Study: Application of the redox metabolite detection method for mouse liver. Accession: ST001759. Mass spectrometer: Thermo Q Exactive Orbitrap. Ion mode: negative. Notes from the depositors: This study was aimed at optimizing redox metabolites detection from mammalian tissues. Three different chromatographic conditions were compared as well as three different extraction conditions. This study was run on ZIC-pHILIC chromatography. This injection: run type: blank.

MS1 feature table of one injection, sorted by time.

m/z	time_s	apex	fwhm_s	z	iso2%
144.975	1095	8.0e4	173	-	-
524.975	1095	6.7e4	8	-	-
224.060	1095	5.0e4	4	-	-
624.971	1095	4.2e4	5	-	-
166.015	1095	3.7e4	24	-	-
143.916	1095	3.1e4	11	-	-
405.847	1095	2.5e4	8	-	-
336.889	1095	2.3e4	9	-	-
134.973	1095	2.0e4	8	-	-
120.045	1095	1.8e4	11	-	-
324.988	1096	4.8e4	6	-	-
612.799	1097	7.6e4	44	-	-
364.991	1097	4.5e4	5	-	-
272.883	1097	2.4e4	5	-	-
418.866	1097	2.3e4	30	-	-
93.018	1097	2.1e4	15	-	-
389.871	1097	1.6e4	9	-	-
512.269	1098	3.7e4	9	-	-
375.869	1098	2.7e4	5	-	-
163.040	1098	2.5e4	24	-	-
401.871	1098	2.3e4	3	-	-
564.794	1098	2.0e4	7	-	-
367.882	1100	7.1e4	47	-	-
412.886	1100	2.5e4	12	-	-
298.047	1100	1.8e4	9	-	-
409.867	1100	1.8e4	10	-	-
311.891	1101	5.8e4	20	-	-
229.935	1101	2.6e4	20	-	-
372.861	1101	2.4e4	9	-	-
361.865	1101	2.1e4	6	-	-
75.045	1101	2.0e4	15	-	-
258.909	1101	2.0e4	9	-	-
225.186	1101	1.9e4	5	-	-
594.794	1101	1.7e4	5	-	-
99.009	1103	6.1e4	12	-	-
372.894	1103	4.2e4	65	-	-
341.869	1103	2.4e4	3	-	-
478.858	1103	2.4e4	33	-	-
83.014	1103	2.4e4	66	-	-
139.015	1103	2.3e4	6	-	-
438.865	1103	2.0e4	18	-	-
523.819	1103	1.9e4	5	-	-
461.841	1103	1.6e4	9	-	-
416.842	1104	8.0e4	89	-	-
182.010	1104	5.0e4	30	-	-
408.856	1104	4.5e4	3	-	-
364.991	1104	4.2e4	3	-	-
133.066	1104	3.5e4	33	-	-
306.985	1104	3.2e4	3	-	-
140.981	1104	3.2e4	8	-	-
224.060	1104	3.2e4	3	-	-
143.916	1104	2.8e4	11	-	-
257.981	1104	2.5e4	3	-	-
318.888	1104	1.8e4	3	-	-
126.092	1104	1.6e4	15	-	-
452.837	1106	2.4e4	6	-	-
391.867	1106	2.2e4	6	-	-
140.035	1106	2.1e4	8	-	-
143.035	1106	1.9e4	12	-	-
139.076	1106	1.9e4	29	-	-
128.997	1106	1.9e4	8	-	-
267.233	1106	1.8e4	6	-	-
130.095	1106	1.7e4	9	-	-
96.977	1107	4.4e4	6	-	-
500.815	1107	4.3e4	60	-	-
628.773	1107	3.1e4	35	-	-
388.866	1107	3.0e4	4	-	-
355.873	1107	2.9e4	12	-	-
255.901	1107	2.6e4	4	-	-
352.865	1107	2.4e4	5	-	-
113.989	1107	2.1e4	18	-	-
384.876	1107	1.9e4	12	-	-
126.020	1107	1.9e4	9	-	-
119.050	1107	1.7e4	11	-	-
201.077	1107	1.7e4	6	-	-
514.822	1107	1.6e4	5	-	-
344.877	1109	6.9e4	57	-	-
166.957	1109	5.5e4	213	-	-
96.970	1109	3.2e4	18	-	-
116.035	1109	1.9e4	23	-	-
149.010	1109	1.7e4	20	-	-
181.087	1109	1.7e4	15	-	-
220.147	1110	4.2e4	6	-	-
72.970	1110	1.6e4	14	-	-
122.036	1110	1.6e4	12	-	-
308.883	1112	2.9e4	6	-	-
213.150	1112	2.2e4	6	-	-
139.015	1112	2.0e4	15	-	-
225.149	1112	1.7e4	5	-	-
340.909	1113	2.6e4	42	-	-
182.989	1113	2.5e4	8	-	-
163.040	1113	2.4e4	94	-	-
196.936	1113	1.7e4	6	-	-
409.867	1113	1.7e4	6	-	-
149.061	1113	1.6e4	8	-	-
456.834	1114	5.3e4	8	-	-
514.284	1114	5.1e4	3	1	-
306.897	1115	2.1e4	9	-	-
93.019	1115	2.1e4	20	-	-
101.981	1116	2.2e4	50	-	-
236.174	1116	2.0e4	14	-	-
335.900	1116	1.9e4	9	-	-
75.045	1116	1.9e4	6	-	-
594.794	1116	1.6e4	8	-	-
322.894	1116	1.6e4	26	-	-
424.983	1118	3.0e4	3	-	-
524.975	1118	2.7e4	4	-	-
449.833	1118	2.2e4	8	-	-
306.985	1118	2.0e4	8	-	-
109.029	1118	1.7e4	17	-	-
121.066	1118	1.6e4	18	-	-
364.991	1119	1.6e4	11	-	-
139.076	1119	2.2e4	20	-	-
112.999	1119	2.0e4	11	-	-
130.095	1119	1.7e4	9	-	-
134.047	1119	1.6e4	9	-	-
178.934	1121	2.6e4	45	-	-
824.729	1121	1.9e4	6	-	-
118.918	1121	1.6e4	11	-	-
96.977	1122	3.8e4	5	-	-
355.878	1122	2.4e4	3	-	-
123.045	1122	1.9e4	23	-	-
92.025	1122	1.8e4	26	-	-
169.098	1122	1.7e4	29	-	-
231.006	1124	3.0e4	6	-	-
124.040	1124	2.6e4	14	-	-
75.045	1124	2.0e4	17	-	-
303.902	1124	1.8e4	3	-	-
182.931	1124	1.8e4	12	-	-
422.857	1124	1.8e4	7	-	-
197.155	1124	1.7e4	14	-	-
112.004	1124	1.7e4	14	-	-
290.987	1124	1.6e4	14	-	-
424.982	1125	3.3e4	3	-	-
514.285	1125	5.4e4	3	1	-
524.975	1125	4.3e4	5	-	-
167.071	1125	2.4e4	20	-	-
149.061	1125	2.3e4	50	-	-
83.014	1125	2.2e4	23	-	-
298.047	1125	2.0e4	33	-	-
130.087	1125	1.9e4	36	-	-
123.009	1125	1.9e4	17	-	-
255.901	1125	1.9e4	9	-	-
258.909	1125	1.8e4	5	-	-
207.139	1125	1.8e4	26	-	-
458.828	1125	1.7e4	6	-	-
272.883	1127	2.3e4	11	-	-
540.807	1127	2.1e4	3	-	-
336.889	1127	1.9e4	9	-	-
163.113	1127	1.8e4	14	-	-
414.847	1127	1.8e4	3	-	-
166.041	1127	1.7e4	12	-	-
123.902	1127	1.7e4	9	-	-
432.816	1127	1.7e4	9	-	-
128.997	1127	1.6e4	8	-	-
272.922	1128	2.1e4	26	-	-
125.024	1128	1.7e4	20	-	-
99.009	1130	5.9e4	5	-	-
135.945	1130	2.4e4	30	-	-
167.108	1130	1.9e4	36	-	-
372.861	1130	1.9e4	8	-	-
350.870	1131	9.1e4	91	-	-
116.072	1131	2.1e4	35	-	-
116.035	1131	2.0e4	26	-	-
227.129	1131	1.9e4	9	-	-
191.129	1131	1.8e4	6	-	-
364.991	1131	1.7e4	3	-	-
401.871	1131	1.6e4	5	-	-
72.970	1133	2.2e4	21	-	-
86.025	1133	2.2e4	26	-	-
134.047	1133	2.1e4	12	-	-
93.018	1133	1.9e4	32	-	-
355.872	1133	1.6e4	3	-	-
99.009	1134	6.2e4	6	-	-
97.030	1134	2.0e4	8	-	-
96.960	1134	1.7e4	6	-	-
286.923	1134	1.6e4	9	-	-
96.985	1134	1.6e4	6	-	-
516.789	1134	1.6e4	6	-	-
514.284	1136	5.2e4	6	-	-
414.848	1136	1.6e4	3	-	-
279.233	1137	6.4e4	3	-	-
229.935	1137	1.6e4	9	-	-
314.886	1139	2.2e4	47	-	-
130.087	1139	1.9e4	12	-	-
221.118	1139	1.8e4	11	-	-
344.853	1140	2.6e4	18	-	-
166.041	1140	2.2e4	11	-	-
168.030	1140	1.6e4	11	-	-
213.143	1142	2.4e4	18	-	-
139.077	1142	2.1e4	11	-	-
449.832	1142	1.6e4	6	-	-
99.009	1143	6.1e4	15	-	-
86.025	1143	3.1e4	9	-	-
410.825	1143	2.9e4	9	-	-
405.847	1143	2.3e4	9	-	-
123.009	1143	1.8e4	14	-	-
197.155	1143	1.7e4	14	-	-
524.975	1145	4.0e4	3	-	-
624.972	1145	1.6e4	5	-	-
364.991	1145	4.4e4	2	-	-
424.982	1145	3.5e4	6	-	-
97.029	1145	2.1e4	8	-	-
143.035	1145	2.1e4	24	-	-
80.012	1145	1.9e4	11	-	-
277.145	1145	1.7e4	9	-	-
207.139	1145	1.6e4	9	-	-
167.071	1146	1.6e4	12	-	-
123.045	1148	1.8e4	27	-	-
168.961	1148	1.7e4	15	-	-
163.113	1148	1.6e4	17	-	-
96.977	1149	4.1e4	8	-	-
241.145	1149	3.1e4	11	-	-
238.889	1149	2.1e4	6	-	-
128.997	1149	1.6e4	6	-	-
168.013	1151	1.9e4	6	-	-
167.108	1151	1.8e4	6	-	-
211.145	1151	1.7e4	8	-	-
196.936	1151	1.6e4	11	-	-
352.865	1152	2.4e4	4	-	-
139.015	1152	2.2e4	29	-	-
182.989	1154	2.5e4	35	-	-
448.837	1154	2.1e4	6	-	-
96.988	1154	2.1e4	11	-	-
119.050	1154	1.8e4	15	-	-
257.981	1155	3.8e4	8	-	-
512.269	1155	6.8e4	5	-	-
239.140	1155	3.2e4	6	-	-
105.989	1155	2.5e4	8	-	-
141.056	1155	1.8e4	38	-	-
250.152	1155	1.6e4	6	-	-
233.020	1155	1.6e4	8	-	-
253.144	1155	1.6e4	18	-	-
524.975	1157	8.0e4	3	-	-
269.212	1157	2.5e4	6	-	-
242.176	1157	7.4e4	3	-	-
207.012	1157	7.3e4	5	-	-
158.935	1157	7.2e4	5	-	-
88.004	1157	6.8e4	305	-	-
224.906	1157	6.4e4	3	-	-
624.972	1157	6.0e4	3	-	-
115.004	1157	5.8e4	11	-	-
143.916	1157	5.2e4	6	-	-
269.248	1157	5.0e4	5	-	-
187.061	1157	5.0e4	6	-	-
114.934	1157	4.9e4	6	-	-
327.164	1157	4.1e4	3	-	-
248.973	1157	3.8e4	2	-	-
264.899	1157	3.7e4	3	-	-
228.205	1157	2.9e4	23	-	-
114.020	1157	2.7e4	154	-	-
161.046	1157	2.4e4	15	-	-
254.221	1157	2.3e4	3	-	-
271.228	1157	2.3e4	5	-	-
125.024	1157	2.2e4	14	-	-
279.127	1157	2.2e4	6	-	-
330.871	1157	2.1e4	5	-	-
123.946	1157	2.1e4	6	-	-
370.864	1157	1.8e4	5	-	-
244.985	1157	1.6e4	5	-	-
96.977	1158	4.7e4	6	-	-
153.031	1158	2.2e4	17	-	-
116.072	1158	1.9e4	30	-	-
163.077	1158	1.8e4	29	-	-
99.926	1158	1.7e4	11	-	-
238.889	1160	2.1e4	7	-	-
130.087	1160	2.1e4	20	-	-
396.851	1160	1.7e4	9	-	-
135.945	1161	2.3e4	47	-	-
93.019	1161	2.0e4	45	-	-
139.077	1161	1.9e4	24	-	-
90.028	1161	1.6e4	11	-	-
99.009	1163	7.3e4	26	-	-
108.046	1163	2.3e4	47	-	-
197.118	1163	1.8e4	9	-	-
140.035	1164	1.8e4	14	-	-
168.961	1164	1.8e4	11	-	-
109.029	1164	1.6e4	6	-	-
123.045	1164	1.6e4	21	-	-
113.989	1166	3.0e4	100	-	-
354.879	1166	2.4e4	25	-	-
450.818	1166	1.9e4	6	-	-
92.025	1166	1.8e4	23	-	-
278.881	1166	1.7e4	4	-	-
163.077	1167	2.2e4	59	-	-
405.847	1167	1.9e4	9	-	-
154.972	1167	1.8e4	8	-	-
191.129	1167	1.8e4	23	-	-
183.139	1167	1.6e4	11	-	-
124.040	1169	2.2e4	9	-	-
178.934	1169	1.7e4	24	-	-
225.150	1169	1.6e4	11	-	-
225.186	1170	1.6e4	9	-	-
336.868	1170	1.6e4	12	-	-
355.879	1172	2.8e4	10	-	-
410.825	1172	2.0e4	15	-	-
83.014	1172	2.0e4	15	-	-
255.901	1172	1.8e4	11	-	-
352.865	1172	1.8e4	8	-	-
143.035	1172	1.7e4	12	-	-
276.901	1174	2.2e4	38	-	-
112.999	1174	1.8e4	14	-	-
127.015	1174	1.8e4	27	-	-
114.934	1174	1.7e4	32	-	-
196.936	1175	2.2e4	24	-	-
86.025	1175	2.1e4	6	-	-
161.046	1175	1.9e4	6	-	-
207.139	1175	1.7e4	9	-	-
408.856	1175	1.6e4	6	-	-
341.869	1177	2.0e4	2	-	-
130.087	1177	1.8e4	12	-	-
236.174	1177	1.8e4	5	-	-
431.030	1177	1.7e4	21	-	-
139.015	1178	2.2e4	18	-	-
197.118	1178	1.7e4	14	-	-
514.285	1180	5.8e4	3	1	-
96.977	1180	4.3e4	12	-	-
424.982	1180	3.6e4	3	-	-
524.975	1180	2.9e4	5	-	-
364.991	1180	2.5e4	7	-	-
308.883	1180	2.3e4	4	-	-
126.020	1180	2.1e4	17	-	-
249.171	1181	3.3e4	3	-	-
124.040	1181	2.2e4	77	-	-
322.893	1181	1.8e4	9	-	-
352.864	1181	1.7e4	5	-	-
183.139	1181	1.7e4	15	-	-
405.847	1183	2.0e4	11	-	-
300.904	1184	2.3e4	3	-	-
448.837	1184	1.9e4	14	-	-
361.865	1184	1.6e4	20	-	-
394.851	1185	7.2e4	78	1	-
118.918	1186	2.4e4	20	-	-
149.010	1186	1.9e4	8	-	-
108.045	1187	2.1e4	29	-	-
450.842	1187	1.6e4	9	-	-
336.889	1187	1.6e4	11	-	-
416.842	1189	6.2e4	45	-	-
272.883	1189	3.8e4	10	-	-
116.072	1189	2.0e4	26	-	-
93.019	1189	1.9e4	17	-	-
412.886	1190	2.4e4	29	-	-
291.895	1190	7.0e4	23	-	-
235.904	1190	2.7e4	3	-	-
308.883	1190	2.5e4	4	-	-
197.155	1190	2.0e4	44	-	-
127.015	1190	1.6e4	8	-	-
173.958	1190	1.6e4	33	-	-
306.985	1192	3.0e4	5	-	-
165.031	1192	2.7e4	45	-	-
227.129	1192	2.1e4	11	-	-
166.041	1192	2.0e4	11	-	-
80.012	1192	1.9e4	24	-	-
286.922	1192	1.8e4	9	-	-
92.025	1193	1.8e4	30	-	-
83.014	1193	1.7e4	39	-	-
105.989	1195	1.8e4	17	-	-
96.977	1196	4.3e4	9	-	-
500.815	1196	3.1e4	41	-	-
308.883	1196	2.3e4	8	-	-
223.076	1196	2.3e4	14	-	-
441.846	1196	2.0e4	3	-	-
606.780	1196	2.0e4	30	-	-
246.942	1196	1.9e4	6	-	-
266.929	1198	8.0e4	80	-	-
367.882	1198	5.1e4	21	-	-
300.917	1198	4.3e4	69	-	-
96.988	1198	2.5e4	32	-	-
562.801	1198	2.0e4	5	-	-
196.936	1198	1.8e4	9	-	-
384.875	1198	1.7e4	5	-	-
123.045	1198	1.7e4	21	-	-
255.901	1198	1.7e4	14	-	-
375.870	1198	1.7e4	3	-	-
514.284	1199	7.5e4	3	1	-
434.843	1199	5.9e4	55	-	-
424.982	1199	3.2e4	3	-	-
116.035	1199	2.9e4	12	-	-
101.981	1201	2.8e4	44	-	-
75.045	1201	1.9e4	8	-	-
99.009	1202	6.2e4	5	-	-
125.061	1202	2.7e4	12	-	-
406.881	1202	2.3e4	48	-	-
187.061	1202	1.9e4	27	-	-
314.898	1202	1.7e4	8	-	-
503.823	1202	1.6e4	16	-	-
268.924	1204	8.4e4	63	-	-
372.894	1204	4.2e4	44	-	-
478.858	1204	2.2e4	22	-	-
156.908	1204	2.1e4	18	-	-
119.050	1204	1.9e4	9	-	-
370.889	1204	1.9e4	8	-	-
229.935	1204	1.8e4	24	-	-
418.866	1204	1.8e4	44	-	-
388.865	1205	3.3e4	4	-	-
450.841	1205	1.9e4	3	-	-
93.018	1205	1.9e4	8	-	-
137.061	1205	1.6e4	6	-	-
311.891	1207	5.5e4	29	-	-
397.860	1207	5.0e4	6	-	-
